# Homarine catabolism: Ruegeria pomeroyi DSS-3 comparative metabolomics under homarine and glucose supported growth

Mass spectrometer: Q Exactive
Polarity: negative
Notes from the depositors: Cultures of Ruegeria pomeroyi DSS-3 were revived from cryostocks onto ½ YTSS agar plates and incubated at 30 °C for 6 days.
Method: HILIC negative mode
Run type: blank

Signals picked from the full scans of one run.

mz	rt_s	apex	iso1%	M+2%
351.1296	129	7.8e4	-	-
100.9504	129	3.4e4	-	-
169.0078	130	3.3e5	-	-
61.0159	130	8.8e4	-	-
173.1175	130	6.9e4	-	-
248.0798	130	5.4e4	-	-
135.9700	130	4.3e4	-	-
185.0815	131	1.1e5	-	-
226.9201	131	4.1e4	-	-
171.0662	132	2.0e5	-	-
166.0803	132	1.6e5	-	-
139.0914	132	1.5e5	-	-
211.1021	132	1.2e5	-	-
162.9020	132	8.1e4	-	-
207.1021	133	8.0e4	-	-
173.0454	133	7.8e4	-	-
177.0185	133	7.7e4	-	-
164.8990	133	6.8e4	-	-
119.0603	133	5.8e4	-	-
157.0112	133	4.0e4	-	-
169.0505	133	3.7e4	-	-
145.0510	133	3.3e5	-	-
92.0242	133	3.2e5	-	-
133.0508	133	3.1e5	-	-
121.0283	133	3.0e5	-	-
265.1291	133	2.6e5	-	-
136.0695	133	2.5e5	-	-
82.0286	133	2.5e5	-	-
147.0666	133	2.0e5	-	-
123.0552	133	2.0e5	-	-
203.0557	133	1.7e5	-	-
186.0777	133	1.6e5	-	-
159.0667	133	1.6e5	-	-
111.0552	133	1.4e5	-	-
109.0094	133	1.3e5	-	-
159.1017	133	1.1e5	-	-
201.0765	133	1.1e5	-	-
143.0703	133	9.5e4	-	-
162.0664	133	9.4e4	-	-
187.0610	133	9.4e4	-	-
96.0554	133	9.4e4	-	-
199.0608	133	9.1e4	-	-
198.0779	133	9.0e4	-	-
286.0711	133	7.0e4	-	-
179.0341	133	6.4e4	-	-
200.0936	133	5.4e4	-	-
227.0562	133	4.0e4	-	-
99.9246	133	3.9e4	-	-
99.0438	133	3.3e4	-	-
227.0921	133	3.2e4	-	-
136.0505	134	3.1e5	-	-
148.0506	134	3.1e5	-	-
163.0616	134	3.0e5	-	-
134.0349	134	2.6e5	-	-
245.0664	134	2.6e5	-	-
110.0348	134	2.4e5	-	-
124.0505	134	2.3e5	-	-
95.0238	134	2.1e5	-	-
108.0191	134	2.0e5	-	-
215.0995	134	1.9e5	-	-
175.0617	134	1.8e5	-	-
97.0395	134	1.5e5	-	-
177.0773	134	1.5e5	-	-
135.0665	134	1.4e5	-	-
108.0555	134	1.3e5	-	-
125.0345	134	1.3e5	-	-
161.0459	134	1.2e5	-	-
111.0188	134	1.2e5	-	-
189.0773	134	1.2e5	-	-
84.0191	134	1.1e5	-	-
312.1705	134	1.1e5	-	-
67.0289	134	1.0e5	-	-
151.0615	134	9.9e4	-	-
93.0081	134	9.8e4	-	-
137.0346	134	9.2e4	-	-
129.0546	134	8.6e4	-	-
98.0347	134	8.5e4	-	-
143.0340	134	7.9e4	-	-
431.2073	134	7.9e4	-	-
126.0297	134	7.7e4	-	-
140.0454	134	7.6e4	-	-
123.0188	134	7.0e4	-	-
259.0822	134	5.4e4	-	-
85.0395	134	5.4e4	-	-
72.9919	134	5.1e4	-	-
191.0931	134	5.0e4	-	-
101.0344	134	4.4e4	-	-
116.0342	134	4.0e4	-	-
87.0187	134	3.8e4	-	-
185.0454	134	3.6e4	-	-
215.0926	134	3.5e4	-	-
129.0294	134	3.3e4	-	-
100.9449	135	2.2e5	-	-
186.1128	135	7.3e4	-	-
110.0236	135	5.1e4	-	-
117.0545	135	4.2e4	-	-
131.0352	136	2.8e5	-	-
118.0399	136	2.6e5	-	-
157.0510	136	1.9e5	-	-
85.0282	136	1.7e5	-	-
149.0458	136	1.7e5	-	-
172.0620	136	1.3e5	-	-
146.0714	136	1.1e5	-	-
202.0729	136	1.0e5	-	-
148.0618	136	9.8e4	-	-
90.0085	136	9.8e4	-	-
119.0239	136	9.5e4	-	-
164.0456	136	8.9e4	-	-
165.0772	136	8.5e4	-	-
161.0823	136	8.4e4	-	-
152.0456	136	6.7e4	-	-
146.0349	136	6.3e4	-	-
94.0286	136	5.9e4	-	-
203.0929	136	3.6e4	-	-
168.0493	138	6.6e4	-	-
123.9009	139	6.2e4	-	-
105.9347	139	3.3e4	-	-
215.0557	141	7.7e4	-	-
87.0439	142	2.7e5	-	-
233.0663	143	3.0e5	-	-
188.9387	143	4.9e4	-	-
108.9951	143	4.4e4	-	-
85.9983	143	3.8e4	-	-
162.0776	144	4.6e4	-	-
118.9258	144	3.2e4	-	-
225.0889	145	3.6e4	-	-
126.0298	145	3.5e4	-	-
194.9052	146	3.3e5	-	-
123.0188	146	5.0e4	-	-
162.9591	146	4.3e4	-	-
169.0974	147	1.0e5	-	-
226.9129	147	4.3e4	-	-
206.1625	148	4.4e4	-	-
152.9853	149	8.5e4	-	-
140.0094	149	8.0e4	-	-
313.9308	149	4.9e4	-	-
154.9977	149	4.0e4	-	-
214.0809	150	1.2e5	-	-
146.0237	150	4.0e4	-	-
195.9053	151	6.3e4	-	-
248.0797	151	4.4e4	-	-
474.2859	151	4.0e4	-	-
117.0181	152	5.9e4	-	-
155.9460	152	3.3e4	-	-
96.9588	153	3.3e5	-	-
61.0095	153	3.9e4	-	-
126.9860	153	3.8e4	-	-
234.9321	153	3.7e4	-	-
122.9664	154	4.6e4	-	-
265.1572	154	3.2e4	-	-
146.9650	156	4.8e4	-	-
226.9060	156	4.3e4	-	-
61.0029	158	9.0e4	-	-
127.0026	158	5.4e4	-	-
115.0025	158	4.7e4	-	-
157.0861	158	3.4e4	-	-
61.0166	159	7.4e4	-	-
76.9868	160	8.3e4	-	-
206.0464	160	5.2e4	-	-
114.9351	163	4.1e4	-	-
248.0797	165	5.7e4	-	-
146.9650	166	4.6e4	-	-
66.0085	168	1.6e5	-	-
138.0661	168	1.1e5	-	-
84.0191	168	5.0e4	-	-
61.0258	168	4.8e4	-	-
61.0269	168	4.2e4	-	-
133.0396	168	3.6e4	-	-
72.9919	168	3.4e4	-	-
113.0345	169	6.4e4	-	-
76.0109	170	5.1e4	-	-
61.0095	170	3.9e4	-	-
206.1625	170	3.9e4	-	-
112.9844	171	1.7e5	-	-
61.0168	171	7.7e4	-	-
190.0728	172	4.1e4	-	-
201.0772	172	3.7e4	-	-
157.0862	172	3.2e4	-	-
114.0185	173	8.7e4	-	-
146.0350	173	5.9e4	-	-
123.0665	173	5.5e4	-	-
187.0616	173	5.2e4	-	-
161.0824	173	4.8e4	-	-
98.0347	173	4.7e4	-	-
119.0239	173	4.6e4	-	-
84.0272	173	4.6e4	-	-
160.0619	173	4.4e4	-	-
265.1573	173	4.2e4	-	-
157.0112	173	3.8e4	-	-
110.0429	173	3.3e4	-	-
236.1245	176	3.3e4	-	-
61.0142	177	6.5e4	-	-
155.9460	177	3.9e4	-	-
228.0696	178	4.2e4	-	-
241.2170	178	4.1e4	-	-
226.8994	179	4.2e4	-	-
129.0294	179	3.4e4	-	-
188.9388	179	3.2e4	-	-
135.9700	181	3.4e4	-	-
68.9945	183	4.2e4	-	-
258.9210	184	3.7e4	-	-
130.0399	185	3.5e5	-	-
171.0667	185	3.3e5	-	-
136.0505	185	3.3e5	-	-
157.0510	185	3.3e5	-	-
175.0617	185	3.0e5	-	-
107.0432	185	2.9e5	-	-
122.0348	185	2.7e5	-	-
150.0663	185	2.6e5	-	-
159.0667	185	2.5e5	-	-
124.0505	185	2.5e5	-	-
135.0666	185	2.3e5	-	-
189.0774	185	2.2e5	-	-
186.0777	185	2.1e5	-	-
172.0620	185	2.1e5	-	-
177.0774	185	2.0e5	-	-
149.0459	185	1.8e5	-	-
144.0557	185	1.8e5	-	-
133.0397	185	1.8e5	-	-
202.0729	185	1.8e5	-	-
121.0396	185	1.7e5	-	-
162.0664	185	1.6e5	-	-
90.0085	185	1.6e5	-	-
160.0507	185	1.5e5	-	-
146.0714	185	1.4e5	-	-
187.0618	185	1.4e5	-	-
198.0779	185	1.4e5	-	-
225.0889	185	1.4e5	-	-
108.0555	185	1.3e5	-	-
96.0555	185	1.2e5	-	-
165.0772	185	1.2e5	-	-
162.0776	185	1.2e5	-	-
200.0938	185	1.1e5	-	-
89.0133	185	1.1e5	-	-
173.0459	185	1.1e5	-	-
161.0824	185	1.0e5	-	-
188.0929	185	1.0e5	-	-
116.0242	185	1.0e5	-	-
164.0456	185	1.0e5	-	-
135.0554	185	9.6e4	-	-
174.0776	185	9.0e4	-	-
184.0621	185	8.7e4	-	-
150.0298	185	7.8e4	-	-
110.0237	185	6.1e4	-	-
135.0302	185	5.4e4	-	-
169.0519	185	5.4e4	-	-
138.0298	185	4.3e4	-	-
130.0630	186	2.3e5	-	-
130.0567	187	4.1e4	-	-
128.0534	190	6.3e4	-	-
118.9258	190	3.2e4	-	-
123.8656	190	3.2e4	-	-
157.0113	191	4.4e4	-	-
146.0238	191	3.9e4	-	-
135.0302	191	3.6e4	-	-
136.9904	192	7.5e4	-	-
61.0033	192	5.6e4	-	-
115.0025	192	4.2e4	-	-
265.1573	192	3.2e4	-	-
164.0344	194	3.3e4	-	-
339.1996	194	3.2e4	-	-
226.8940	195	4.4e4	-	-
72.9919	195	3.8e4	-	-
61.0359	196	9.6e4	-	-
206.1625	197	4.1e4	-	-
146.9649	197	4.1e4	-	-
122.0348	198	1.4e5	-	-
164.0821	198	4.9e4	-	-
250.1448	198	4.1e4	-	-
243.0179	198	3.5e4	-	-
100.0028	198	3.2e4	-	-
130.0400	200	2.8e5	-	-
76.9868	200	1.1e5	-	-
190.0728	200	6.3e4	-	-
210.0781	200	6.3e4	-	-
84.0191	200	5.5e4	-	-
185.0823	200	5.2e4	-	-
133.0590	200	5.1e4	-	-
89.0133	200	5.0e4	-	-
110.0429	200	4.2e4	-	-
151.0616	200	3.6e4	-	-
203.0934	200	3.4e4	-	-
226.8892	201	4.1e4	-	-
161.0459	202	5.4e4	-	-
241.2168	202	3.6e4	-	-
84.0443	202	3.5e4	-	-
225.0890	203	5.0e4	-	-
215.0557	203	4.8e4	-	-
107.0369	203	3.8e4	-	-
126.0298	203	3.8e4	-	-
80.9156	204	4.7e4	-	-
151.9100	204	3.2e4	-	-
61.0010	205	1.6e5	-	-
61.0166	205	9.7e4	-	-
61.0045	205	4.7e4	-	-
140.0455	206	4.9e4	-	-
165.0772	206	4.6e4	-	-
222.7911	206	4.1e4	-	-
61.0092	206	3.8e4	-	-
148.1122	206	3.4e4	-	-
149.9105	207	4.5e4	-	-
146.0237	207	3.7e4	-	-
272.8831	208	6.1e4	-	-
129.0547	208	4.1e4	-	-
224.7897	208	4.1e4	-	-
143.0703	208	3.2e4	-	-
178.8391	209	8.3e4	-	-
167.8767	209	5.6e4	-	-
61.0261	209	4.1e4	-	-
92.0323	209	3.9e4	-	-
132.0192	209	3.2e4	-	-
169.0690	210	1.3e5	-	-
238.1275	210	5.3e4	-	-
228.0695	210	4.2e4	-	-
258.9211	210	3.7e4	-	-
265.1574	210	4.0e4	-	-
214.0811	211	1.4e5	-	-
138.0186	211	5.2e4	-	-
71.0126	211	4.3e4	-	-
164.0345	211	3.6e4	-	-
320.7161	212	3.8e4	-	-
178.8425	213	1.6e5	-	-
155.9459	213	4.6e4	-	-
339.2001	213	4.2e4	-	-
169.8765	214	3.4e4	-	-
110.9745	216	2.8e5	-	-
357.0616	216	5.3e4	-	-
108.0191	217	3.3e5	-	-
177.0774	217	3.1e5	-	-
138.0662	217	2.9e5	-	-
171.0668	217	2.9e5	-	-
97.0395	217	2.8e5	-	-
149.0459	217	2.8e5	-	-
111.0552	217	2.7e5	-	-
108.0555	217	2.7e5	-	-
157.0510	217	2.6e5	-	-
162.0665	217	2.5e5	-	-
159.0667	217	2.5e5	-	-
186.0778	217	2.2e5	-	-
125.0345	217	2.2e5	-	-
202.0729	217	2.1e5	-	-
172.0621	217	1.9e5	-	-
121.0396	217	1.9e5	-	-
189.0775	217	1.8e5	-	-
152.0456	217	1.8e5	-	-
69.0081	217	1.7e5	-	-
111.0188	217	1.6e5	-	-
113.0345	217	1.5e5	-	-
173.0823	217	1.5e5	-	-
164.0457	217	1.5e5	-	-
112.0392	217	1.4e5	-	-
137.0347	217	1.4e5	-	-
144.0557	217	1.3e5	-	-
162.0777	217	1.2e5	-	-
90.0085	217	1.2e5	-	-
138.0299	217	1.1e5	-	-
87.0075	217	1.1e5	-	-
164.0821	217	1.1e5	-	-
161.0823	217	1.0e5	-	-
123.0188	217	1.0e5	-	-
184.0621	217	9.9e4	-	-
188.0927	217	9.7e4	-	-
61.0359	217	8.5e4	-	-
87.0188	217	8.3e4	-	-
94.0286	217	7.9e4	-	-
143.0350	217	6.6e4	-	-
85.0395	217	6.1e4	-	-
185.0824	217	4.8e4	-	-
61.0164	218	5.6e4	-	-
151.9101	218	4.4e4	-	-
160.9105	219	2.2e5	-	-
119.0602	219	1.0e5	-	-
93.0082	219	9.6e4	-	-
228.0695	219	3.5e4	-	-
168.9986	220	1.2e5	-	-
160.9716	220	7.9e4	-	-
180.8394	221	1.1e5	-	-
168.0658	221	1.1e5	-	-
226.8851	221	5.2e4	-	-
61.0056	221	4.3e4	-	-
224.7897	221	3.4e4	-	-
61.0165	222	6.9e4	-	-
118.0036	222	3.5e4	-	-
176.8425	223	2.2e5	-	-
150.9878	224	3.2e4	-	-
158.9108	225	2.5e5	-	-
115.0057	225	5.2e4	-	-
337.3305	225	3.6e4	-	-
158.0450	226	1.8e5	-	-
165.0192	226	3.7e4	-	-
148.1122	227	3.3e4	-	-
206.1625	227	4.3e4	-	-
129.0182	227	3.4e4	-	-
84.9499	228	2.5e5	-	-
283.6294	228	4.7e4	-	-
265.1572	228	4.5e4	-	-
155.0010	229	6.1e4	-	-
146.0237	229	4.4e4	-	-
174.9058	230	4.4e4	-	-
82.9597	230	4.1e4	-	-
